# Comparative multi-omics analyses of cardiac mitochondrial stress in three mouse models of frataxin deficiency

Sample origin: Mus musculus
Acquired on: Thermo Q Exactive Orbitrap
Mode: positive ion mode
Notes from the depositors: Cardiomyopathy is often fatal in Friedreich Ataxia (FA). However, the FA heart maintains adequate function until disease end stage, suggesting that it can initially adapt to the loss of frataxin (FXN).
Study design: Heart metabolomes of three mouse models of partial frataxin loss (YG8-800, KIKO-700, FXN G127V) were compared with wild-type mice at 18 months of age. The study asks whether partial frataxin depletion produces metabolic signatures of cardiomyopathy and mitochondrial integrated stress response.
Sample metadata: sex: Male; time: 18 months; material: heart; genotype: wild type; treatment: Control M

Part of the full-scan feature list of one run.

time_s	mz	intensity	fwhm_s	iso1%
122	628.383	7.2e5	19	65
123	235.180	2.6e6	12	13
125	309.227	3.4e6	11	17
125	326.254	2.1e6	11	17
125	331.209	5.9e5	12	-
125	354.285	4.5e5	12	17
126	606.370	6.5e5	17	65
130	251.185	6.6e6	10	13
130	273.167	1.1e6	9	13
130	584.357	6.4e5	24	57
130	562.344	5.8e5	21	18
130	296.243	5.2e5	9	14
130	268.212	4.5e5	9	12
131	238.099	4.5e5	12	16
132	123.055	1.5e6	5	-
132	171.149	1.5e6	11	-
132	604.354	1.2e6	14	31
132	692.406	7.7e5	16	34
132	608.385	6.0e5	15	31
132	546.354	6.0e5	23	33
132	736.432	5.2e5	17	32
133	524.371	9.9e6	21	29
133	544.340	2.4e6	20	-
133	568.340	1.3e6	20	36
133	136.062	1.3e6	19	-
133	560.328	1.2e6	14	27
133	648.380	1.1e6	15	32
133	564.359	1.0e6	12	25
137	522.356	3.0e6	20	31
137	476.307	2.0e6	12	24
137	516.302	1.1e6	12	27
137	545.343	7.8e5	20	-
137	510.356	4.4e5	19	33
138	83.060	7.1e6	29	-
138	520.340	6.5e6	19	30
138	432.280	3.0e6	11	21
138	193.143	1.0e6	10	10
138	472.275	7.3e5	13	27
138	291.199	7.2e5	12	22
140	496.340	3.4e7	20	27
141	388.254	3.4e6	10	18
141	518.322	1.5e6	24	26
142	494.324	6.3e5	18	24
145	114.066	5.8e6	74	-
145	344.228	3.4e6	9	14
145	327.201	4.8e5	10	15
149	300.202	2.0e6	10	13
149	283.175	9.8e5	10	11
150	328.233	5.9e5	10	15
151	88.076	2.5e6	4	-
151	136.062	1.2e6	19	-
155	88.076	6.6e6	5	5
155	239.149	1.6e6	9	11
155	256.175	1.2e6	9	11
155	284.207	1.0e6	9	12
157	88.076	6.6e6	10	5
157	192.159	1.9e6	10	9
157	171.149	1.5e6	20	-
163	218.211	2.1e6	14	12
163	240.180	1.5e6	8	10
164	195.123	3.0e6	9	8
164	114.091	1.3e6	306	-
164	212.149	5.7e5	8	8
164	217.105	5.6e5	9	8
165	123.055	1.6e6	22	-
167	136.062	1.2e6	14	-
169	171.149	1.7e6	22	-
169	226.084	4.9e5	8	6
172	81.045	2.0e6	96	-
176	151.096	6.5e5	4	14
178	90.055	3.6e6	10	3
178	288.217	2.1e6	6	16
178	480.278	2.0e6	8	28
178	516.299	1.9e6	8	27
178	531.310	1.7e6	6	27
178	498.289	1.4e6	8	30
178	244.191	6.9e5	6	-
178	168.123	6.8e5	6	-
178	514.284	6.4e5	6	24
178	226.180	4.6e5	6	-
179	533.326	1.0e7	8	29
179	83.060	5.4e6	25	-
181	247.167	3.0e6	9	12
181	538.281	5.6e5	14	31
181	274.201	4.5e5	8	14
186	83.060	4.2e6	10	-
187	298.097	6.8e5	26	10
188	136.062	1.2e6	21	-
190	171.149	1.6e6	12	-
200	146.081	1.4e6	5	-
203	260.186	2.6e6	50	13
203	136.062	1.2e6	57	-
204	83.060	4.4e6	8	-
208	146.081	4.3e6	8	-
212	153.066	7.6e5	10	-
213	123.055	1.2e7	26	7
213	158.081	5.5e5	24	9
217	83.060	4.0e6	12	-
219	81.045	2.0e6	29	-
220	146.081	5.4e6	18	6
220	83.060	5.2e6	13	-
221	81.045	1.6e6	5	-
223	171.149	1.7e6	31	-
223	153.066	9.5e5	16	7
231	171.149	1.5e6	7	-
232	81.045	1.9e6	9	-
240	81.045	1.9e6	8	-
244	171.149	1.6e6	24	-
250	81.045	2.0e6	15	-
257	136.062	1.1e6	32	-
258	81.045	1.9e6	16	-
260	171.149	1.9e6	13	-
260	176.092	1.7e6	36	-
264	158.081	7.8e5	25	7
271	165.051	6.0e5	97	-
278	246.170	3.8e6	34	12
278	247.166	1.8e6	147	11
278	302.196	6.6e5	37	16
279	81.045	2.0e6	20	-
283	426.321	6.9e5	30	-
287	134.081	3.0e6	17	5
289	165.051	7.9e5	16	-
290	130.159	1.9e6	26	8
294	244.154	1.1e6	21	14
297	257.099	8.4e5	18	12
298	280.175	5.1e5	17	-
298	235.117	4.6e5	14	11
298	252.144	4.6e5	17	11
299	217.107	4.8e5	16	12
300	240.102	3.1e6	19	16
302	230.082	1.1e6	17	9
302	126.022	4.7e5	16	-
303	208.100	1.2e7	16	9
303	171.149	1.5e6	30	-
307	150.112	8.1e6	12	0
308	151.116	5.1e5	12	10
311	81.045	2.0e6	14	-
313	254.136	4.8e5	18	11
317	232.154	5.1e7	19	13
318	83.060	6.7e6	11	-
319	160.133	1.4e6	16	8
319	268.089	6.6e5	17	-
319	130.159	6.2e5	6	-
323	268.104	9.4e7	19	11
323	269.101	1.2e6	19	-
323	290.086	5.2e5	14	9
324	114.091	9.2e5	12	-
327	83.060	6.2e6	11	-
327	81.045	1.8e6	47	-
332	83.060	6.2e6	5	-
332	118.086	1.5e6	55	-
333	136.062	1.4e7	25	6
334	83.060	5.4e6	4	-
334	276.180	3.4e6	17	13
336	165.051	1.2e6	47	-
337	95.060	6.6e5	42	-
338	180.138	4.6e5	44	13
342	236.164	5.8e5	25	14
346	172.119	9.7e5	16	6
347	123.055	1.8e6	48	-
349	114.066	2.3e7	17	0
349	227.125	2.2e6	13	8
349	115.069	1.1e6	17	-
349	136.048	1.0e6	16	4
349	210.134	7.9e5	16	9
350	165.051	1.6e6	16	-
354	230.139	8.4e5	14	11
358	114.091	8.4e5	8	-
362	218.139	4.5e7	13	11
362	146.118	8.6e6	17	8
362	165.051	2.1e6	32	-
362	138.055	5.2e5	17	7
363	171.149	1.7e6	79	-
363	130.159	7.1e5	56	-
366	158.118	1.9e7	14	8
366	83.060	6.3e6	6	-
366	216.171	1.9e6	13	10
367	105.042	4.9e5	94	-
368	241.154	8.8e6	19	13
368	83.060	6.5e6	8	-
368	102.128	6.1e5	68	8
369	114.091	1.0e6	42	-
374	229.155	1.5e8	15	12
374	457.302	3.1e6	9	23
374	251.136	2.8e6	13	12
374	81.045	1.5e6	8	-
376	230.152	1.1e6	15	-
377	137.046	1.1e7	6	-
377	83.060	5.3e6	9	-
381	276.180	1.5e6	15	14
382	137.046	1.4e7	13	6
382	200.054	8.9e5	18	-
385	159.028	3.9e6	15	5
385	295.066	4.6e5	13	-
387	83.060	5.7e6	10	-
387	81.045	1.7e6	33	-
388	95.060	6.2e5	42	-
390	165.051	1.2e6	5	-
391	144.102	5.9e6	4	-
392	123.055	1.8e6	48	-
392	241.061	8.7e5	22	-
394	200.034	1.3e6	22	6
394	184.057	6.4e5	23	11
394	203.062	6.1e5	21	11
396	130.159	7.3e5	19	-
396	174.160	5.4e5	15	9
397	202.155	2.9e6	15	9
400	83.060	5.4e6	14	-
401	144.102	3.5e7	13	0
401	145.105	2.7e6	14	3
404	76.076	2.5e6	5	-
405	262.165	9.3e6	10	13
405	219.170	2.7e6	9	10
408	166.086	2.8e7	14	10
408	76.076	3.6e6	9	4
408	304.223	4.5e5	14	13
409	120.081	7.9e6	14	9
409	215.139	7.8e5	20	12
411	151.144	7.9e6	11	6
411	95.060	6.1e5	263	-
413	171.149	1.7e6	68	-
414	140.002	5.5e5	25	-
416	122.081	2.2e6	156	-
416	85.028	9.8e5	11	-
416	279.191	6.0e5	10	-
418	204.136	1.2e6	17	-
418	204.142	7.3e5	5	-
418	204.107	6.6e5	19	-
418	204.102	4.7e5	9	-
420	204.123	5.2e8	16	10
420	407.239	1.6e7	11	18
420	226.105	5.7e6	15	9
420	145.050	8.1e5	17	7
420	343.117	5.7e5	15	18
421	173.128	5.4e5	14	-
423	132.102	1.8e7	15	6
423	204.115	3.2e6	16	10
423	205.121	1.9e6	15	-
423	85.028	8.5e5	11	4
423	432.270	7.8e5	16	24
423	140.068	5.4e5	4	-
424	86.096	1.5e6	12	8
424	182.048	6.1e5	15	-
425	137.046	6.2e6	5	-
425	130.086	5.9e5	29	-
426	83.060	7.1e6	29	-
426	321.202	6.4e6	9	14
426	81.045	1.6e6	59	-
429	118.082	1.2e6	11	-
430	186.113	5.2e5	15	12
431	118.086	1.6e8	14	0
431	123.055	2.1e6	15	-
431	114.091	1.2e6	37	-
431	102.128	6.3e5	59	-
433	119.090	8.7e6	14	2
433	140.068	5.0e6	12	7
433	257.147	3.9e6	10	13
433	235.165	2.8e6	10	10
433	196.133	5.8e5	35	16
434	176.139	7.1e6	15	8
434	118.091	1.1e6	14	10
434	537.169	1.0e6	11	20
434	118.090	9.6e5	12	12
434	408.149	4.8e5	12	22
434	299.091	4.7e5	15	-
434	156.042	4.6e5	14	-
435	137.046	2.1e7	15	5
435	220.118	9.2e6	14	10
435	269.088	8.2e6	16	11
435	218.139	1.8e6	12	12
435	118.081	4.7e5	14	-
436	242.100	1.4e6	12	10
436	559.151	1.3e6	12	24
437	291.070	5.6e6	16	10
437	136.062	1.7e6	7	-
437	332.096	1.0e6	16	15
440	307.044	6.1e5	17	-
441	248.162	5.7e5	14	-
441	248.160	5.0e5	13	-
444	248.149	8.1e7	13	12
444	83.060	5.5e6	14	-
444	270.131	5.1e5	13	14
445	114.066	4.6e6	59	-
446	114.091	9.9e5	67	-
447	165.051	3.1e6	53	-
450	176.128	6.6e6	13	8
451	138.055	4.0e6	8	-
454	247.166	6.7e5	80	-
455	83.060	5.0e6	14	-
460	138.055	5.9e6	10	8
464	133.032	1.0e6	5	-
464	292.175	8.9e5	13	13
465	205.097	5.3e6	15	12
465	188.071	3.3e6	14	12
465	244.093	2.6e6	14	10
465	112.051	1.7e6	14	4
468	83.060	5.0e6	11	-
468	165.051	3.3e6	19	-
468	122.081	2.7e6	57	-
468	171.149	1.6e6	17	-
468	266.075	1.3e6	13	11
469	150.058	1.3e7	10	6
469	133.032	1.5e6	9	4
469	220.118	6.9e5	14	11
470	180.033	9.8e5	15	7
474	104.071	9.4e5	29	-
481	74.096	5.8e5	608	-
482	196.097	7.1e5	15	10
484	104.071	3.8e6	11	5
484	148.097	5.1e5	25	8
488	130.086	7.1e6	15	6
488	176.128	9.8e5	23	8
496	192.123	6.0e5	12	8
498	184.064	1.3e6	13	6
499	114.066	4.6e6	32	-
499	122.081	2.7e6	48	-
499	81.045	1.5e6	49	-
499	102.128	7.7e5	66	-
499	88.112	7.0e5	214	-
499	146.165	5.5e5	51	9
500	118.086	1.1e7	15	6
500	165.051	3.4e6	6	-
500	72.081	5.8e5	13	5
501	241.155	8.5e6	16	12
501	170.092	5.6e6	12	8
502	124.087	7.7e5	16	7
504	160.097	4.9e6	12	7
505	116.071	3.8e7	13	6
505	104.107	1.2e7	4	-
505	255.065	8.0e5	15	11
505	306.081	7.9e5	11	12
505	205.118	7.8e5	11	9
506	165.051	3.8e6	6	-
506	284.099	6.2e5	15	12
506	152.057	5.5e5	16	-
506	70.065	4.5e5	12	-
509	104.107	3.8e7	5	-
512	114.091	9.2e5	18	-
512	102.128	6.4e5	6	-
515	104.107	4.1e7	13	6
515	114.066	4.0e6	10	-
516	229.155	1.1e8	16	12
516	165.051	4.2e6	63	-
516	206.077	2.4e6	144	-
516	251.136	9.6e5	13	14
516	230.152	8.0e5	17	-
516	200.023	7.3e5	85	7
516	332.254	5.2e5	17	-
516	105.042	4.9e5	165	-
517	222.055	5.1e6	164	9
517	241.049	1.8e6	123	8
517	182.032	6.3e5	172	6
518	104.109	6.8e5	7	-
518	225.072	6.2e5	133	-
521	166.051	4.9e5	75	11
522	181.028	9.1e6	176	-
522	140.002	8.2e5	155	-
522	167.048	6.2e5	168	-
525	222.005	8.7e5	42	-
526	123.055	2.0e6	99	-
526	114.091	1.1e6	12	-
528	162.106	2.1e6	20	-
528	301.107	5.5e5	16	11
529	161.130	5.0e5	16	-
531	162.112	2.8e8	20	8
531	160.133	1.5e8	17	8
531	184.094	2.7e6	16	8
531	102.128	7.8e5	17	-
531	319.259	4.5e5	10	-
531	182.115	4.5e5	15	-
532	321.238	2.8e6	11	17
532	163.110	1.1e6	20	6
533	323.218	2.0e6	11	17
534	265.212	6.0e6	10	12
534	104.071	2.1e6	6	-
534	160.127	9.4e5	18	-
534	263.233	7.7e5	9	16
537	104.107	6.9e7	11	6
537	122.076	8.2e5	6	-
538	114.091	9.8e5	52	-
538	243.183	4.6e5	7	-
539	182.081	4.3e6	18	12
539	171.149	1.8e6	103	-
540	146.118	1.1e7	20	8
542	204.123	1.5e6	43	-
542	136.076	5.9e5	18	13
543	261.076	2.3e6	22	11
543	204.072	1.6e6	22	13
543	220.049	1.3e6	23	-
543	165.054	5.3e5	17	-
544	122.081	2.5e8	17	0
544	341.123	1.2e6	17	15
544	265.124	8.0e5	20	14
544	325.145	4.5e5	18	24
545	123.084	1.2e7	17	14
545	291.191	5.2e5	10	17
545	195.032	5.0e5	73	6
547	104.071	6.2e6	15	5
547	136.062	1.9e6	46	-
547	122.077	1.6e6	9	-
